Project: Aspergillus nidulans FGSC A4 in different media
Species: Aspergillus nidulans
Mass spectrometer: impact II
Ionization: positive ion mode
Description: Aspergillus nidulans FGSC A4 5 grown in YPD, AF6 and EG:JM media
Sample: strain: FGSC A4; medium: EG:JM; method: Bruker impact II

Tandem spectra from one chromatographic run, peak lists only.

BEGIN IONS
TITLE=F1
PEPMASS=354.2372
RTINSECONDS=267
114.0306 2
127.0878 3
144.0971 6
150.0871 3
155.1020 5
167.1496 100
168.1541 6
170.1115 3
172.1290 2
183.1811 7
190.0804 3
192.1088 3
193.0270 2
194.1122 3
195.1451 46
196.1471 4
212.1261 2
219.9718 4
223.1404 13
225.0402 3
225.1197 11
257.1818 10
END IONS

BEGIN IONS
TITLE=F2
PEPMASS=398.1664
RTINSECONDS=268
141.9525 5
142.9690 4
149.0540 4
150.0861 7
152.0538 4
164.0516 41
167.1482 7
184.0133 4
186.0498 6
192.0469 56
193.0493 9
194.1107 6
195.1118 4
195.1437 4
212.1202 5
225.0410 4
242.1001 4
251.1377 6
259.1428 4
266.1225 100
267.1240 9
312.1646 4
END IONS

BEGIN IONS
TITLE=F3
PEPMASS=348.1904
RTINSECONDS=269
115.0473 33
128.1012 28
148.0685 31
155.1026 57
157.1351 35
171.1513 28
176.1037 29
182.0068 30
185.0955 35
187.1040 28
190.0576 29
196.0145 31
215.0486 29
215.0869 39
224.8309 31
225.0399 53
225.1560 66
227.1964 100
249.1185 41
258.1305 31
268.0077 29
276.8929 45
END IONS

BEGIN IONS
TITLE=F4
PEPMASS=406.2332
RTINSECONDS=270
115.9500 8
141.0974 14
148.0690 9
169.1653 100
169.9971 8
170.1667 14
182.0767 8
188.0099 9
194.0753 23
197.0421 14
197.1601 76
198.0294 12
224.9915 8
225.1543 13
226.0622 9
245.1251 35
246.1090 11
267.0979 8
296.0609 10
322.1659 8
327.2115 8
341.2371 12
END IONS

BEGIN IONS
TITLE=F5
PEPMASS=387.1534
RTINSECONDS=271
120.0754 13
136.0699 28
149.0176 67
153.0961 11
165.0483 16
178.0920 16
181.0927 12
194.1103 24
225.1215 10
227.1138 9
241.1276 12
245.1250 100
246.1102 9
246.1285 10
257.1296 9
283.0758 11
283.1409 9
299.0466 12
317.0560 16
328.1611 12
329.1471 74
330.1529 19
END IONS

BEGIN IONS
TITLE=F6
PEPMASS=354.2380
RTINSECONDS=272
120.0749 56
127.0878 59
144.0392 49
148.1069 42
155.1022 100
157.1365 49
166.0808 89
169.0146 50
175.1455 49
199.9740 49
204.0983 42
209.9718 75
211.1402 72
211.9723 43
212.1240 71
219.9712 52
243.1328 55
250.1181 42
281.1365 61
298.0367 59
311.1727 52
319.1601 45
END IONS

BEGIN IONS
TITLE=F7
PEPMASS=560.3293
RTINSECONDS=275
133.0796 99
155.0683 41
156.0691 43
177.1073 81
188.0672 38
194.1103 52
195.1207 39
217.0994 39
229.1520 40
253.1133 39
262.0233 39
264.0235 43
267.1060 37
301.0389 38
302.1287 50
315.1644 40
330.0139 42
355.1746 100
360.1893 38
373.1834 76
381.0775 38
409.0877 41
END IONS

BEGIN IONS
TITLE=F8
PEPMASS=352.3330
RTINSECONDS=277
120.0761 46
127.0880 39
147.0385 74
154.1181 46
155.1015 100
155.1192 49
162.0860 34
165.0492 39
167.1490 41
186.0516 30
194.0617 36
194.1176 32
210.0747 32
219.9710 56
227.1948 40
231.0283 37
261.0193 37
277.0930 39
280.1041 33
280.1286 61
295.1925 36
336.1952 32
END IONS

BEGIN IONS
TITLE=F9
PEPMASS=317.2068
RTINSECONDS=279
128.1012 15
155.1017 10
158.1122 13
172.1288 26
173.0878 7
204.1197 9
225.0400 19
241.1860 6
246.0516 5
256.2596 12
262.0254 6
264.0646 7
271.0500 6
279.2296 31
280.2343 5
281.2447 7
287.1947 100
288.1967 15
299.1945 10
301.1893 9
315.1665 8
317.2064 12
END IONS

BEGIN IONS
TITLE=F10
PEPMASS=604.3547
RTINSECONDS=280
133.0799 100
151.0896 17
155.0648 78
173.0768 39
175.0912 23
177.1071 94
194.1114 20
199.0922 45
217.1029 14
239.1452 27
240.1475 11
243.1190 34
257.1353 19
261.1283 18
283.1727 16
287.1467 27
305.1567 41
331.1730 20
349.1850 24
393.2124 13
587.3294 30
588.3314 12
END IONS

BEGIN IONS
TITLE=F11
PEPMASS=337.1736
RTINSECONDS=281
121.0594 7
136.0560 67
137.0589 9
148.0562 52
149.0545 10
155.1005 6
160.0723 10
162.0972 5
173.0719 6
174.1064 5
175.0802 5
176.0799 6
178.0821 37
179.0845 10
194.1137 5
198.9494 4
204.1198 100
221.0870 5
243.1730 4
255.2310 5
262.0254 4
295.1874 6
END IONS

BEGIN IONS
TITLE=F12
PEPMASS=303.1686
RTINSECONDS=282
109.0974 35
131.0744 33
138.0266 33
144.0755 45
146.0557 41
155.9555 38
160.1064 88
169.0710 100
170.0553 57
172.8582 37
178.9743 37
180.0764 36
186.0915 34
194.1094 68
197.1043 33
204.9326 36
206.1147 42
210.0763 97
211.0793 63
215.0754 86
228.0852 48
255.1096 66
END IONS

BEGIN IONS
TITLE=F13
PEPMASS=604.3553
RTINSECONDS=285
133.0784 47
155.0642 73
169.9976 91
177.1096 49
194.1103 100
205.1379 44
225.0409 68
226.0492 54
244.1249 48
245.1818 81
262.0247 87
264.0118 49
266.9937 53
267.1669 47
290.0826 51
306.0975 44
326.2050 49
352.1372 48
369.1257 49
441.3266 48
507.1531 47
524.1975 52
END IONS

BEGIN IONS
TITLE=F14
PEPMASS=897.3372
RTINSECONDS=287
895.3414 11
897.3374 100
END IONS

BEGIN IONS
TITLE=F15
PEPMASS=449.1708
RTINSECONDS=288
358.1413 10
370.6513 12
383.6510 6
385.1495 16
385.6500 7
393.1619 11
405.1619 11
405.6616 7
406.1646 7
407.1614 12
407.6621 6
413.1709 10
413.6708 13
414.1685 100
414.6703 45
415.1696 22
427.6694 7
428.1668 26
428.6659 16
435.1758 9
435.6760 5
440.1650 7
END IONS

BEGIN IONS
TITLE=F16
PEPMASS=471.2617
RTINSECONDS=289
169.0122 11
198.0291 16
202.9520 12
213.1206 11
219.0833 28
225.0401 15
226.0484 15
231.1449 15
245.1258 16
259.1418 16
271.1261 11
275.1370 18
285.1390 23
296.9983 23
298.9956 22
325.1312 34
360.1606 14
367.2104 12
414.2005 24
435.3328 30
453.3452 14
471.2616 100
END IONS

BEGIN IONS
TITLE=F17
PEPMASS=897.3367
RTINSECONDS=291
194.1111 1
245.1828 1
285.1441 1
593.2411 3
611.2517 1
612.2571 1
783.3326 1
895.3414 11
895.3886 2
897.3384 100
END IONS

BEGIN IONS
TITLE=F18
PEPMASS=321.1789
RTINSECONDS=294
117.0657 6
128.1017 100
129.1051 9
144.0761 18
145.0770 6
147.0853 6
158.1117 11
160.0702 5
160.0930 6
162.0860 29
163.0889 11
170.0220 6
184.0670 6
195.0845 8
201.0424 9
208.0930 36
209.0956 9
210.0742 10
228.0854 12
279.0898 18
280.0969 6
294.1111 11
END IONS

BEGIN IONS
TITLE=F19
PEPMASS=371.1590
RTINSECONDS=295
121.0604 24
135.0605 16
136.0690 22
144.0759 13
149.0539 26
150.0869 31
160.0702 55
162.0862 19
167.1134 14
178.0808 100
179.0855 15
184.1291 21
185.1230 14
188.0644 17
193.0996 13
194.1115 20
209.1247 14
212.1009 17
226.1167 12
264.0652 14
282.0893 14
355.1632 17
END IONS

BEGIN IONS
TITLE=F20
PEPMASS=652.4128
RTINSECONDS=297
133.0458 14
133.0804 100
149.0385 13
155.0668 9
169.9967 16
177.1070 61
194.1105 21
221.1344 13
229.1542 11
246.0502 10
246.1064 10
311.1613 10
311.3132 22
328.3374 12
329.1762 18
329.3225 39
542.9233 11
620.1960 10
622.1948 10
635.3894 10
639.6303 11
640.6329 16
END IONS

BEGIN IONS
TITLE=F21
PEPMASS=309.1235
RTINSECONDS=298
113.0327 12
114.0381 12
120.0763 43
128.0465 22
130.0595 12
136.0703 100
146.0548 24
147.0628 13
148.0708 12
149.0172 10
164.8683 20
168.0755 9
173.8639 9
174.0542 29
176.0434 14
186.0179 11
205.0921 19
206.0790 12
210.0746 15
223.9739 10
227.1965 9
238.1188 52
END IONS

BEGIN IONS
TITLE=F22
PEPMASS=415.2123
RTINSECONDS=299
131.0755 41
149.0186 44
172.1285 81
173.0862 44
188.0649 51
192.0471 40
194.1100 55
212.1220 31
225.0419 42
229.0942 53
247.1055 55
255.1295 35
266.1216 100
282.1197 29
300.1200 50
302.1463 38
309.0655 45
335.1979 53
345.0399 54
383.1797 31
402.1676 30
413.1423 34
END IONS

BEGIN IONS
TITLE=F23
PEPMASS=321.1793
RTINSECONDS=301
120.0760 14
128.1014 100
129.1046 6
131.0429 4
134.0913 10
144.0749 30
145.0782 4
146.0910 3
162.0862 69
163.0891 9
166.0815 3
178.0255 4
180.0970 5
191.1126 3
194.0226 5
204.0067 14
208.0925 53
209.0966 8
219.1091 7
229.1652 5
232.0034 5
233.0348 3
END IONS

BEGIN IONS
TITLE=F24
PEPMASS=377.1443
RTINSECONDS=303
189.1178 6
194.1092 10
195.1202 8
208.1272 14
210.1061 6
227.2346 11
244.0917 6
256.0960 5
257.0997 32
279.0294 7
293.9656 5
295.1914 15
313.2018 6
319.1719 8
337.1774 6
360.1174 100
361.1237 21
361.3282 6
374.2081 5
375.1297 10
375.1935 9
377.1451 33
END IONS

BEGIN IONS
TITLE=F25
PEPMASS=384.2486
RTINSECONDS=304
112.0693 69
130.0619 11
145.9602 11
169.9987 12
172.1275 15
179.1493 100
194.1111 32
195.1819 11
197.1234 13
197.1611 12
207.1435 16
210.1066 21
211.0605 14
225.1567 63
226.1577 15
235.1410 19
238.1195 14
239.1373 12
240.1675 14
262.0149 14
295.1917 31
313.2050 16
END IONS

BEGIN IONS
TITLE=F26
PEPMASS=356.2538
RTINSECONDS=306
130.0587 19
149.0648 17
155.1002 17
162.0858 22
169.1199 23
169.9988 16
172.1282 26
179.0769 18
181.1294 100
182.1310 17
183.1805 54
188.0665 18
188.0953 17
194.1116 30
202.1380 17
210.0873 17
225.0391 25
229.0918 24
264.0245 19
292.1161 17
295.1892 20
328.1650 17
END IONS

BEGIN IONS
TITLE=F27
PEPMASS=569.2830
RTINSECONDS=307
131.0756 23
155.0759 3
158.0757 4
170.0759 4
173.0872 68
174.0903 5
223.1401 3
239.1354 10
267.1313 50
268.1353 8
285.1421 100
286.1453 13
287.1483 2
379.1848 4
397.1974 2
457.2297 4
569.2827 7
END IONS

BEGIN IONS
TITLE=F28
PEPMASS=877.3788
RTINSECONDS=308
239.1355 2
267.1317 8
268.1345 1
285.1420 1
565.2465 1
575.2308 2
593.2413 17
594.2443 5
595.2476 1
611.2520 6
612.2547 2
689.2974 1
705.2949 2
706.2969 1
765.3265 4
766.3297 1
849.3838 4
850.3867 2
859.3674 5
860.3678 2
861.3677 1
877.3786 100
END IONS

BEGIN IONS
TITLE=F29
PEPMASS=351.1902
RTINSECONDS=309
144.0746 53
150.0498 46
154.1165 45
155.9686 39
156.0760 56
162.0855 100
163.0906 47
169.0133 41
169.0716 46
173.0030 39
175.1178 46
187.0910 97
188.0651 64
195.1439 40
201.9876 37
208.0927 44
212.1861 47
225.0973 64
227.1951 86
253.0868 39
277.0912 46
295.1916 44
END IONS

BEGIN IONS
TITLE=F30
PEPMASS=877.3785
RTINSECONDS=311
239.1353 2
267.1314 9
268.1355 1
285.1425 1
565.2443 1
575.2298 2
576.2320 1
593.2412 18
594.2446 5
595.2462 1
611.2522 6
612.2557 2
689.2989 1
705.2960 1
706.2971 1
765.3263 4
766.3296 1
849.3835 4
850.3865 2
859.3685 5
860.3674 2
877.3785 100
END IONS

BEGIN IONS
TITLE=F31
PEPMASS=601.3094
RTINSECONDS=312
128.0647 5
130.0805 2
131.0759 18
155.0756 2
170.0763 3
172.0914 8
173.0872 46
174.0907 5
205.1142 32
206.1167 2
267.1313 6
285.1425 5
299.1577 100
300.1611 16
317.1693 6
END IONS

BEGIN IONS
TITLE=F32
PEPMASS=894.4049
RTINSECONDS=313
267.1310 3
593.2421 7
594.2427 3
849.3839 2
859.3661 2
877.3787 100
878.3823 44
879.3842 11
END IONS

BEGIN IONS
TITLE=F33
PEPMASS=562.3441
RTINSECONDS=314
133.0801 45
175.0913 25
177.1064 100
194.1091 33
195.1169 30
199.0911 36
239.1454 66
243.1188 32
262.0243 20
270.1429 20
272.1522 37
283.1719 34
287.1461 35
327.2027 22
331.1781 27
371.2270 55
419.2288 23
527.3100 24
545.3170 50
545.8175 19
546.3198 26
547.3334 24
END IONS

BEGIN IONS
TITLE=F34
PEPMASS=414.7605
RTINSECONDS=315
173.0867 11
194.1106 31
231.0302 9
265.1156 7
271.1568 7
274.9142 100
275.9132 15
276.9117 17
277.9111 6
292.9248 19
312.1650 6
313.2013 10
343.0130 11
344.9936 55
345.9933 14
346.9893 7
361.0253 40
362.0273 8
363.0058 13
379.0337 26
413.1715 9
413.2289 13
END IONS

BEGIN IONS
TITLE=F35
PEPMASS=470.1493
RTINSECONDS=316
239.1354 42
267.1328 41
296.9964 37
314.0818 27
316.0800 36
325.1530 94
338.1885 62
339.1928 45
391.1629 29
392.1302 30
406.1203 38
426.1411 50
427.1339 49
435.1463 100
437.1489 40
447.1464 51
449.1444 93
450.1476 50
456.1484 50
457.1559 33
461.1462 33
470.1497 60
END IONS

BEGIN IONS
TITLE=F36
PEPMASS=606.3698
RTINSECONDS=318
133.0804 60
177.1061 100
194.1113 48
195.1170 36
199.0911 34
206.1141 34
239.1456 80
243.1188 65
283.1726 87
285.1589 43
287.1457 74
310.1590 79
316.1803 31
317.1678 33
327.2008 43
371.2297 56
375.1989 61
415.2549 65
419.2294 38
503.3084 31
540.9236 31
589.3411 67
END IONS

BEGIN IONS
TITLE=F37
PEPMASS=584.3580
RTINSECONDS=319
133.0804 9
177.1082 7
194.1106 9
199.0913 7
208.0927 7
239.1448 7
241.0764 8
267.1331 8
285.1441 12
286.1444 8
303.1552 17
397.1960 100
398.1991 15
399.2035 10
415.2063 12
416.2070 7
510.2471 15
540.9286 8
552.2570 28
553.2605 11
581.2523 10
582.1436 11
END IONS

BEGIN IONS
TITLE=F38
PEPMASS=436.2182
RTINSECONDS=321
131.0759 30
155.0766 4
158.0765 3
170.0767 4
173.0872 100
174.0901 9
191.0985 24
239.1357 3
243.1309 2
264.1365 3
267.1314 20
268.1358 4
285.1420 90
286.1448 14
303.1537 14
310.1568 5
379.1845 5
397.1965 20
398.1984 5
END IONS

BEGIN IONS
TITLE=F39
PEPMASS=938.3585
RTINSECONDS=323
285.1409 13
299.1579 84
337.0832 11
620.2113 12
622.1960 100
623.1971 33
636.2111 32
637.2140 17
640.2085 38
654.2222 65
655.2266 14
826.3055 32
891.3925 13
906.3325 32
907.3357 21
918.3552 12
920.3472 53
921.3505 32
924.3429 54
925.3464 22
926.3505 11
938.3579 60
END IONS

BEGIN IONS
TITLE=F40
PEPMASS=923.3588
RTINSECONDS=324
267.1314 2
622.1958 9
623.1985 3
640.2057 2
734.2476 4
877.3792 2
888.3219 7
889.3236 3
904.3373 6
905.3410 3
906.3327 100
907.3356 45
908.3376 14
909.3412 3
END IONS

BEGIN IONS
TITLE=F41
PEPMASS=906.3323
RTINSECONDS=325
267.1317 6
279.0775 3
295.0721 2
323.0677 3
435.1225 4
604.1854 4
605.1885 2
622.1959 21
623.1985 7
640.2062 5
641.2101 2
734.2496 7
735.2504 3
777.2545 2
794.2805 3
878.3395 3
888.3228 14
889.3227 6
890.3264 2
902.3686 2
904.3385 5
906.3329 100
END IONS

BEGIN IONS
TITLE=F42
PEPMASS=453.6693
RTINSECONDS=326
131.0753 40
173.0872 90
223.1407 31
229.1513 20
239.1367 29
267.1319 36
285.1410 42
286.1468 27
289.0977 66
324.1140 36
338.1887 42
340.1280 53
345.1216 27
346.1287 22
354.1263 70
397.1968 21
409.6612 76
410.1603 30
415.1958 24
430.6646 100
431.1686 25
453.6686 93
END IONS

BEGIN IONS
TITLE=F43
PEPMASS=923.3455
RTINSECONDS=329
877.3784 4
904.3370 6
905.3390 3
906.3326 100
907.3357 51
908.3387 15
909.3415 4
END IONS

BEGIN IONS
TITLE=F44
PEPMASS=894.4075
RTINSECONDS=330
173.0863 3
267.1294 6
285.1429 6
295.1598 3
398.2000 2
457.2292 5
551.2745 3
569.2827 8
570.2896 3
593.2429 6
594.2394 4
741.3686 4
849.3942 2
853.4204 4
854.4212 3
860.3693 2
877.3784 100
878.3815 44
879.3869 13
891.3811 5
892.3755 3
END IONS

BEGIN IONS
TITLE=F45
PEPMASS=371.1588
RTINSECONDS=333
119.0441 5
120.0755 56
121.0785 6
123.0387 4
136.0703 100
137.0729 10
147.0391 4
155.1020 3
162.0859 12
165.0499 19
165.0878 2
166.0537 5
166.0814 12
178.0813 27
179.0848 5
182.0777 8
195.0507 3
206.0778 3
245.1011 7
266.1273 2
281.2010 2
312.1234 2
END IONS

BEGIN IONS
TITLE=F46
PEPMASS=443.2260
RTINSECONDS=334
128.0650 7
131.0759 30
155.0763 4
172.0920 6
173.0873 100
174.0905 7
191.0984 8
205.1142 37
206.1173 4
267.1316 20
268.1354 3
271.1446 12
285.1422 42
286.1456 5
292.1500 7
299.1583 59
300.1611 10
303.1532 5
317.1693 10
379.1857 9
397.1968 25
398.1996 5
END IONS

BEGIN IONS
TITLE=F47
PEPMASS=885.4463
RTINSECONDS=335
131.0760 4
173.0873 33
174.0904 2
205.1142 19
267.1315 13
285.1423 24
286.1456 3
299.1580 100
300.1613 16
317.1690 22
318.1721 4
379.1859 2
397.1965 5
457.2299 8
489.2564 12
490.2595 3
569.2835 4
583.2990 22
584.3022 6
601.3097 2
773.3956 4
867.4370 3
END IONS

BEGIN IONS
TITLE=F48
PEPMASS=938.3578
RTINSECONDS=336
267.1299 8
277.0615 8
279.0765 9
299.1585 60
300.1601 9
355.0952 14
569.2861 9
620.2112 10
622.1955 33
623.1984 11
636.2112 20
637.2163 14
639.2211 13
640.2073 24
641.2111 9
654.2223 46
655.2235 17
826.3088 11
920.3483 100
921.3510 55
922.3557 16
938.3594 56
END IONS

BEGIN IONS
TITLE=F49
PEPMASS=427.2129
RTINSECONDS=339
113.0541 3
114.0496 3
131.0758 27
155.0762 4
158.0760 2
173.0871 100
174.0902 8
191.0979 5
239.1355 5
267.1315 32
268.1349 5
285.1420 63
286.1450 8
303.1530 4
379.1851 12
380.1880 2
397.1962 17
398.1998 4
END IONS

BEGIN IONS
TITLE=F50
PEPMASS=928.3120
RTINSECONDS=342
205.1149 1
267.1324 2
277.0578 1
299.1581 2
434.1105 1
457.1028 1
605.1905 1
622.1940 3
623.1971 2
734.2498 1
735.2528 2
736.2501 1
737.2562 1
888.3198 1
889.3243 2
890.3282 2
906.3325 10
907.3346 36
908.3358 18
909.3393 3
926.3182 5
928.3127 100
END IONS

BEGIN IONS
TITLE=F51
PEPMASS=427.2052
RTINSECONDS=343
113.0544 4
114.0495 2
131.0757 25
155.0762 5
158.0763 3
173.0871 100
174.0899 7
191.0983 6
239.1357 2
243.1299 2
266.1677 3
267.1313 29
268.1353 5
285.1421 60
286.1458 9
287.1491 3
303.1520 4
310.1576 6
379.1850 11
380.1852 2
397.1964 21
398.1984 4
END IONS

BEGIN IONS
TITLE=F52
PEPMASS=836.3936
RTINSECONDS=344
138.0494 6
173.0876 11
208.0928 16
251.1359 3
267.1317 34
268.1348 5
269.1461 3
285.1416 33
286.1458 4
303.1532 6
379.1848 11
380.1812 16
381.1879 4
397.1965 100
398.1992 22
399.1992 4
415.2067 5
492.2316 6
510.2462 4
681.3368 15
682.3394 4
794.3854 4
END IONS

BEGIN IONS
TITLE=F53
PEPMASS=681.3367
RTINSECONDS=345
131.0762 40
173.0877 100
174.0912 12
177.1064 7
208.0921 19
267.1310 16
268.1343 8
285.1427 45
286.1447 8
310.1570 11
316.0857 22
355.0693 8
363.0910 8
379.1862 15
397.1949 18
398.9745 8
457.2304 19
458.2319 7
551.2711 9
551.3281 7
569.2807 33
570.2848 8
END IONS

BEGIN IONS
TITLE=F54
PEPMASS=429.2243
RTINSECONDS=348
113.0538 5
114.0492 16
127.0693 25
128.0645 5
131.0757 100
131.9242 11
137.1016 5
155.0762 13
158.0765 14
169.9975 11
170.0782 6
173.0872 61
174.0914 8
180.0970 6
198.0303 6
239.1361 12
267.1302 23
268.1365 6
285.1426 58
286.1454 10
379.1862 5
426.2602 5
END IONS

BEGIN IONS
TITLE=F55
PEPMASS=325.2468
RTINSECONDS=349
109.0941 11
136.0697 6
137.0906 9
145.0947 7
152.1035 7
154.1171 100
159.1118 7
171.1448 23
177.1239 7
180.9401 24
198.9494 13
201.0398 7
209.8812 6
216.9622 10
222.1423 6
226.0494 7
227.0333 9
236.1243 11
254.0765 6
263.1353 8
279.0922 13
291.1929 6
END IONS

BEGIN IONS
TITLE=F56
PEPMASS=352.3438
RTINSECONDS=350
113.0721 19
144.0752 40
155.1009 17
162.0862 100
164.1418 14
168.1337 86
169.1362 21
171.1482 14
173.9827 26
193.1661 24
194.0197 19
194.1123 27
199.9730 15
204.1331 17
208.0921 53
214.0808 15
225.0603 15
227.1961 20
240.1191 72
249.0123 20
269.1523 20
349.1709 20
END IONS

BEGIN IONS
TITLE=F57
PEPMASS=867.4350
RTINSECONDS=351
131.0754 11
173.0873 50
187.1030 21
267.1309 69
268.1342 9
281.1463 29
285.1420 100
286.1454 18
299.1571 41
379.1865 13
397.1954 12
457.2305 21
471.2453 27
472.2481 10
551.2709 17
565.2868 19
569.2831 28
570.2843 8
583.2980 43
584.3005 13
755.3840 7
867.4352 19
END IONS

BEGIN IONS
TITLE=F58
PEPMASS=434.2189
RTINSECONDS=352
131.0757 15
141.9544 12
169.9980 18
173.0870 37
187.1043 14
188.0073 11
194.1127 11
212.0447 18
240.0759 17
266.1662 27
267.1309 10
277.1517 18
281.1436 11
285.1398 24
310.1580 100
311.1629 24
356.1979 13
397.1920 18
413.2282 32
431.2392 37
432.2185 12
432.2454 11
END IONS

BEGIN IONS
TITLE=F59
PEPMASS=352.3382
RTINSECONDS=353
144.0757 28
154.1177 38
155.1024 11
155.1221 12
162.0862 100
182.1481 21
190.9860 9
194.1126 24
199.1787 10
208.0938 12
208.9466 13
217.9593 10
226.0130 11
227.1991 16
240.1196 52
241.1248 10
250.0928 9
261.0228 11
279.0369 16
295.1933 13
337.2229 10
349.2067 9
END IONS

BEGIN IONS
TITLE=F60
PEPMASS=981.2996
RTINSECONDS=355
239.1353 16
249.1209 36
250.1273 14
251.1357 100
252.1401 17
267.1309 82
268.1366 16
269.1462 33
379.1845 14
381.2013 98
382.2047 20
396.0293 13
490.0800 13
491.0792 13
508.0867 15
509.0898 16
679.1540 16
694.1622 14
695.1631 16
696.1643 14
697.1631 18
699.1656 13
END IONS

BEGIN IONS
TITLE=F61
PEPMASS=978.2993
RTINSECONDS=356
157.0911 12
223.1389 18
249.1201 27
250.1254 12
251.1360 100
252.1392 13
267.1313 77
268.1357 17
269.1476 30
285.1423 14
381.2010 90
382.2041 19
489.0817 16
492.0809 14
509.0848 11
510.0893 11
679.1517 11
691.1649 12
694.1649 14
695.1623 18
696.1675 12
697.1649 17
END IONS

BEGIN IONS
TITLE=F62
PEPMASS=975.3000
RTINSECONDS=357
222.1404 11
223.1383 17
239.1337 15
249.1198 26
250.1237 10
251.1354 69
267.1313 73
269.1467 35
377.0269 13
379.1852 11
381.2014 100
382.2050 15
395.0347 12
490.0793 11
504.0865 11
507.0855 14
673.1498 11
678.1564 13
693.1621 14
694.1631 15
696.1577 17
697.1613 11
END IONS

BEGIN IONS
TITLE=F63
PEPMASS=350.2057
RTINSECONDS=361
129.1025 19
155.1012 24
156.1048 21
173.0061 18
190.0819 100
193.0945 28
194.1122 32
195.1126 21
200.1604 31
200.8627 17
206.9653 18
222.1416 19
225.1980 19
227.1965 57
228.0615 23
228.2007 18
276.8914 19
280.0960 22
281.1089 20
295.1103 21
307.1783 23
322.2113 50
END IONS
